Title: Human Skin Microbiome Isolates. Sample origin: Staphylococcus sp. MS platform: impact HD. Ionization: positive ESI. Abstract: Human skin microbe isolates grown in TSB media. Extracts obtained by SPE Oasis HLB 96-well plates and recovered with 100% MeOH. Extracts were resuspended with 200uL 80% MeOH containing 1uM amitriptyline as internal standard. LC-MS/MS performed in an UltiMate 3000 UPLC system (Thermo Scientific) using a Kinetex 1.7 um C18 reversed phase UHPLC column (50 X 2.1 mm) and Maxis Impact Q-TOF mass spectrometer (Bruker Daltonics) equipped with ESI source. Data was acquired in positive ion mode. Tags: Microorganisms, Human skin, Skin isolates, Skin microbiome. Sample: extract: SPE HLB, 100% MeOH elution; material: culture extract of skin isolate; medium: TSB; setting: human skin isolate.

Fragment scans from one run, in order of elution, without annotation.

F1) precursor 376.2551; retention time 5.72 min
strong (>30%): 119.0569 145.0757 159.0927
medium (5-30%): 86.0266 91.0218 117.0405 120.0592 131.0591 146.0779 157.0770 185.1113 376.2551

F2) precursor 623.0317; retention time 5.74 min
strong (>30%): 477.9846 540.0037 558.0141 623.0319
medium (5-30%): 289.9304 331.9434 351.9509 393.9629 413.9705 415.9662 455.9820 457.9773 475.9885 541.0052
weak (<5%): 287.9342 291.9255 329.9468 333.9401 353.9444 395.9596

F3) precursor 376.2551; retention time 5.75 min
strong (>30%): 119.0571 145.0754 159.0933
medium (5-30%): 86.0276 117.0411 120.0595 129.0759 131.0589 146.0790 185.1113 376.2582
weak (<5%): 91.0202 160.0965

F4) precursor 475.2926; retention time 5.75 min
strong (>30%): 251.0308 307.0966 363.1640
medium (5-30%): 252.0332 308.1016 311.2806 364.1647
weak (<5%): 419.2219

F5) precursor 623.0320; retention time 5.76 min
strong (>30%): 477.9846 540.0035 558.0152 623.0317
medium (5-30%): 289.9300 291.9250 331.9425 351.9504 373.9568 393.9624 413.9686 415.9650 455.9827 457.9783 475.9899 541.0060
weak (<5%): 269.9226 287.9342 290.9142 309.9387 353.9459

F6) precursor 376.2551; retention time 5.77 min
strong (>30%): 119.0570 145.0756 159.0939
medium (5-30%): 86.0271 91.0223 105.0411 115.0255 117.0385 131.0576 133.0742 146.0787 148.9862 160.0960 204.1560 374.2944 376.2537
weak (<5%): 129.0411 129.0759 147.0977 187.1265 190.1005

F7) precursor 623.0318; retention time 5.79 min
strong (>30%): 477.9850 540.0038 558.0142 623.0321
medium (5-30%): 269.9226 289.9300 290.9126 331.9424 351.9509 373.9554 393.9626 413.9699 415.9662 455.9815 457.9782 475.9894 541.0052
weak (<5%): 287.9354 311.9358 329.9469 353.9466 478.9829

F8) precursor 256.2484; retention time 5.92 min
strong (>30%): 256.2474
medium (5-30%): 88.0432 102.0591
weak (<5%): 72.0093 74.0238 83.0506 111.0510 116.0787 130.0961 172.1488 212.2169 214.1942

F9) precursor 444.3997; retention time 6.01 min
strong (>30%): 311.2826
medium (5-30%): 171.1166 312.2860 325.2996 326.3026 444.3970

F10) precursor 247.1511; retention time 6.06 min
strong (>30%): 124.0593 148.0628
medium (5-30%): 70.0287 83.0265 98.0279 107.0293 120.0531 125.0564 153.0411 154.0507 172.0896

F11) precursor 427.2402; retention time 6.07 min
strong (>30%): 311.2837
medium (5-30%): 146.0946 299.2467 301.1026 312.2849 315.1079 425.2754 427.2396
weak (<5%): 83.0517 129.0737 317.1232

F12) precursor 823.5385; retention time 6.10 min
strong (>30%): 563.5010 564.5057
medium (5-30%): 565.5072
weak (<5%): 237.2040 523.4638

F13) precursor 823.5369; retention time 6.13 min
strong (>30%): 563.5022 564.5067
medium (5-30%): 523.4727 565.5096
weak (<5%): 97.0680

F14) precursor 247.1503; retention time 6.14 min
strong (>30%): 124.0588 148.0621
medium (5-30%): 83.0280 98.0291 107.0308 120.0519 153.0381 154.0491 165.0902
weak (<5%): 172.0910

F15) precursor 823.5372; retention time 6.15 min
strong (>30%): 563.5005 564.5052
medium (5-30%): 95.0542 565.5096
weak (<5%): 109.0710 239.2226 325.2582

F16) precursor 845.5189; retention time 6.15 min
strong (>30%): 283.0060
medium (5-30%): 551.5010 563.5034 564.5056 845.5200
weak (<5%): 284.0062 285.0114 585.4833

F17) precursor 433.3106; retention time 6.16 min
strong (>30%): 299.2456 311.2817 312.2858
medium (5-30%): 81.0358 84.0459 95.0532 123.0893 129.0754 183.1283 186.0929 283.0924 284.0758 285.2267 300.2479 301.1054 341.2932 430.3856
weak (<5%): 342.2935 431.4164

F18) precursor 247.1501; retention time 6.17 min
strong (>30%): 120.0516 124.0588
medium (5-30%): 70.0274 83.0259 107.0309 125.0642 148.0615 154.0481 165.0883

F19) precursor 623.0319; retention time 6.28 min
strong (>30%): 477.9843 540.0034 558.0155 623.0322
medium (5-30%): 269.9221 289.9305 331.9428 333.9392 351.9503 393.9630 413.9698 415.9659 455.9819 457.9776 475.9896 541.0068
weak (<5%): 125.9628 287.9348 290.9145 291.9248 329.9470 353.9453 395.9592

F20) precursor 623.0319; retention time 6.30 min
strong (>30%): 477.9847 540.0041 558.0149 623.0317
medium (5-30%): 269.9223 287.9338 289.9305 311.9361 331.9428 351.9506 393.9639 413.9699 415.9662 455.9822 457.9784 475.9894 541.0079
weak (<5%): 125.9633 290.9138 329.9471 333.9378 395.9588

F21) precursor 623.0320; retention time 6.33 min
strong (>30%): 477.9848 540.0037 558.0146 623.0317
medium (5-30%): 287.9336 289.9297 331.9432 351.9506 373.9563 393.9626 413.9708 415.9649 455.9820 457.9778 475.9900 541.0051
weak (<5%): 125.9633 269.9226 290.9143 291.9251 329.9475 333.9387 353.9470 395.9586

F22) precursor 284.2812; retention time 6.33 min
strong (>30%): 284.2813
medium (5-30%): 88.0433 102.0605
weak (<5%): 69.0344 83.0502 89.0450 93.0387 95.0528 97.0340 97.0699 105.0398 107.0515 114.0631 116.0774 186.1613

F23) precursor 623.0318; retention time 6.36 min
strong (>30%): 477.9848 540.0038 558.0145 623.0315
medium (5-30%): 287.9347 289.9299 331.9421 351.9503 393.9637 413.9710 415.9668 455.9820 457.9773 475.9888 541.0056
weak (<5%): 125.9637 290.9142 291.9267 353.9455 395.9603

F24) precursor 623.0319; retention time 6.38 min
strong (>30%): 477.9843 540.0034 558.0154 623.0309
medium (5-30%): 269.9232 287.9346 289.9302 331.9432 351.9506 393.9637 413.9699 415.9658 455.9824 457.9786 475.9895 541.0075
weak (<5%): 125.9638 274.9186 290.9151 291.9252 329.9481 333.9378 353.9462 373.9556

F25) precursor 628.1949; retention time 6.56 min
strong (>30%): 223.0454 284.9961 299.0484 355.0603 356.0609
medium (5-30%): 73.0109 149.0206 167.0323 207.0105 224.0476 225.0251 226.0282 266.9849 281.0381 285.9980 286.9925 300.0483 301.0439 303.0064 341.0055 357.0578 359.0183 360.0207 361.0197 371.0896 372.0891 429.0778 625.0339

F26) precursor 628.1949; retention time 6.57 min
strong (>30%): 223.0452 225.0255 284.9963 299.0498 355.0609 356.0602
medium (5-30%): 73.0112 91.0242 167.0325 207.0131 224.0450 226.0254 227.0249 266.9855 281.0360 285.9964 286.9954 297.0702 300.0491 301.0487 341.0060 357.0603 359.0190 360.0208 371.0919 372.0927 429.0840 625.0323

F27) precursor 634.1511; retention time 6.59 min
strong (>30%): 634.1505
medium (5-30%): 223.0444 224.0453 225.0292 226.0230 282.0367 284.9964 287.9938 299.0458 301.0464 302.0446 356.0595 357.0607 358.0569 359.0554 361.0159
weak (<5%): 286.9942 537.4952

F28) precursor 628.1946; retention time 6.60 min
strong (>30%): 223.0462 225.0262 284.9961 299.0482 355.0607 356.0611 359.0208
medium (5-30%): 73.0115 149.0186 167.0324 207.0128 224.0466 226.0279 266.9851 281.0372 285.9975 286.9950 300.0515 301.0471 341.0070 357.0615 360.0206 361.0159 371.0913 429.0861 625.0339
weak (<5%): 268.9685 297.0676

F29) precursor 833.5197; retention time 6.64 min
strong (>30%): 283.0054
medium (5-30%): 284.0103 551.4995 552.5096 577.5165 833.5137

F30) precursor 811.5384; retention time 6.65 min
strong (>30%): 551.5032 552.5052
medium (5-30%): 95.0540 549.4875 553.5082
weak (<5%): 109.0710

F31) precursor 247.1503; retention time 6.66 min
strong (>30%): 124.0588 148.0611
medium (5-30%): 107.0297 120.0516 125.0632 154.0495
weak (<5%): 83.0260 165.0939

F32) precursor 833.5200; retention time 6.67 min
strong (>30%): 283.0051
medium (5-30%): 284.0096 551.4998 552.5020 577.5195 833.5189

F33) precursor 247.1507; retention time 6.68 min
strong (>30%): 124.0590
medium (5-30%): 83.0271 98.0284 107.0290 120.0521 125.0631 148.0614 154.0484 165.0898

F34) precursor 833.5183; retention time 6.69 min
strong (>30%): 283.0052
medium (5-30%): 284.0098 551.5022 552.5020 577.5175 833.5163

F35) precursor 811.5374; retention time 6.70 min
strong (>30%): 551.5011 552.5035
medium (5-30%): 553.5093
weak (<5%): 109.0726 549.4904

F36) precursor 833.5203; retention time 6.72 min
strong (>30%): 283.0053
medium (5-30%): 284.0080 551.5027 552.5045 577.5176 833.5217

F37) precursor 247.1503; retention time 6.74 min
strong (>30%): 124.0589
medium (5-30%): 83.0270 98.0293 107.0297 120.0525 125.0625 148.0632 154.0478 165.0907

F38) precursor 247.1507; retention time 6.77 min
strong (>30%): 124.0589 148.0617
medium (5-30%): 107.0319 120.0541 125.0624 154.0486 165.0892
weak (<5%): 98.0291

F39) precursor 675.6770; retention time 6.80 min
strong (>30%): 338.3316
medium (5-30%): 83.0515 95.0526 97.0689 100.0452 107.0537 109.0731 114.0616 121.0718 123.0882 128.0795 135.0905 149.1082 303.2924 304.2961 321.3026 322.3055 339.3343
weak (<5%): 111.0872 156.1120 163.1256 177.1417 184.1490 191.1567 579.5380

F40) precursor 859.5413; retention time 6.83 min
strong (>30%): 283.0049 859.5434
medium (5-30%): 284.0090 286.9786 565.5203 577.5143 631.3318 632.3352
weak (<5%): 304.9913 578.5295 599.5114 617.3121 857.4936

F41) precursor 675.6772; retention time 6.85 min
strong (>30%): 338.3308
medium (5-30%): 95.0540 97.0698 109.0714 111.0513 111.0872 121.0733 125.0688 128.0772 135.0903 142.0984 149.1085 163.1254 177.1413 195.1554 198.1633 303.2935 304.2909 321.3047 322.3090 339.3335 577.5158
weak (<5%): 167.1177 244.1103 340.3384

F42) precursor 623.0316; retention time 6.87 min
strong (>30%): 477.9852 540.0037 558.0145 623.0316
medium (5-30%): 289.9290 331.9432 351.9507 373.9559 393.9631 413.9705 415.9655 455.9818 457.9794 475.9893 541.0059
weak (<5%): 125.9639 269.9233 287.9345 290.9143 291.9250 329.9475 353.9465 395.9583

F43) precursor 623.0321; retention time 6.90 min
strong (>30%): 477.9846 540.0041 558.0150 623.0318
medium (5-30%): 269.9220 287.9359 289.9309 331.9433 333.9395 351.9504 353.9463 393.9636 413.9699 415.9659 455.9828 457.9761 475.9895 541.0051
weak (<5%): 290.9159 291.9261 311.9355 329.9480 373.9551 391.9678 395.9587

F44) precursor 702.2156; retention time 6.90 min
strong (>30%): 223.0459 284.9959 299.0490 355.0605 356.0606 359.0190
medium (5-30%): 73.0107 149.0199 167.0314 224.0453 225.0266 266.9842 281.0371 286.0002 286.9944 297.0690 300.0497 301.0483 341.0079 357.0597 360.0218 361.0180 371.0916 372.0959 373.0736 429.0831 430.0819
weak (<5%): 342.0084

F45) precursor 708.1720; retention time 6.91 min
strong (>30%): 708.1703
medium (5-30%): 223.0452 224.0485 225.0436 281.0356 284.9965 286.0005 286.9954 299.0504 300.0540 301.0443 302.0445 355.0589 356.0607 357.0584 358.0607 359.0183 360.0172 361.0162 362.0191 431.0810 495.2650
weak (<5%): 227.0277 359.0620 372.0909 373.0912 551.3290 607.3963

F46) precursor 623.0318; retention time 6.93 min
strong (>30%): 477.9852 540.0042 558.0149 623.0319
medium (5-30%): 287.9357 289.9291 290.9135 331.9433 351.9503 353.9478 393.9639 413.9703 415.9663 455.9817 457.9787 475.9897 541.0067
weak (<5%): 125.9640 291.9260 329.9476 333.9388 373.9546 395.9583 478.9815

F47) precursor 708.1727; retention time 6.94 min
strong (>30%): 708.1710
medium (5-30%): 167.0337 223.0473 224.0464 225.0417 226.0296 281.0371 284.9962 286.9959 297.0641 301.0438 302.0480 343.0070 355.0621 356.0601 357.0583 358.0555 361.0186 362.0247 495.2595 551.3330 607.3842
weak (<5%): 149.0206 286.0001 300.0492 360.0175 432.0829 663.4537

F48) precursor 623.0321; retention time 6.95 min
strong (>30%): 477.9854 540.0044 558.0147 623.0322
medium (5-30%): 269.9225 289.9298 291.9250 329.9467 331.9429 351.9503 393.9635 413.9699 415.9662 455.9828 457.9778 475.9901 541.0062
weak (<5%): 125.9641 287.9346 290.9144 353.9456 373.9556 395.9599 478.9853

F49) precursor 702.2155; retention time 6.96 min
strong (>30%): 223.0451 284.9951 299.0484 355.0613 356.0607 359.0182
medium (5-30%): 73.0116 91.0241 149.0200 167.0318 207.0159 224.0479 225.0241 266.9860 281.0382 297.0722 300.0493 301.0466 341.0060 357.0593 358.0580 360.0175 361.0179 371.0915 372.0937 429.0834 430.0821 579.5353

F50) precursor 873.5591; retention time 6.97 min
strong (>30%): 873.5589
medium (5-30%): 283.0045
weak (<5%): 284.0133 300.2492 509.4502 510.4562 551.5041 589.2740 589.5197 617.3134 631.3212 632.3374 645.3522 646.3557 659.3598 871.5333

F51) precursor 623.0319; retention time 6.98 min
strong (>30%): 477.9852 540.0038 623.0320
medium (5-30%): 289.9295 331.9424 351.9506 393.9631 413.9694 415.9653 455.9826 457.9763 475.9887 541.0079 558.0153
weak (<5%): 125.9638 269.9217 287.9344 290.9140 373.9551 395.9583
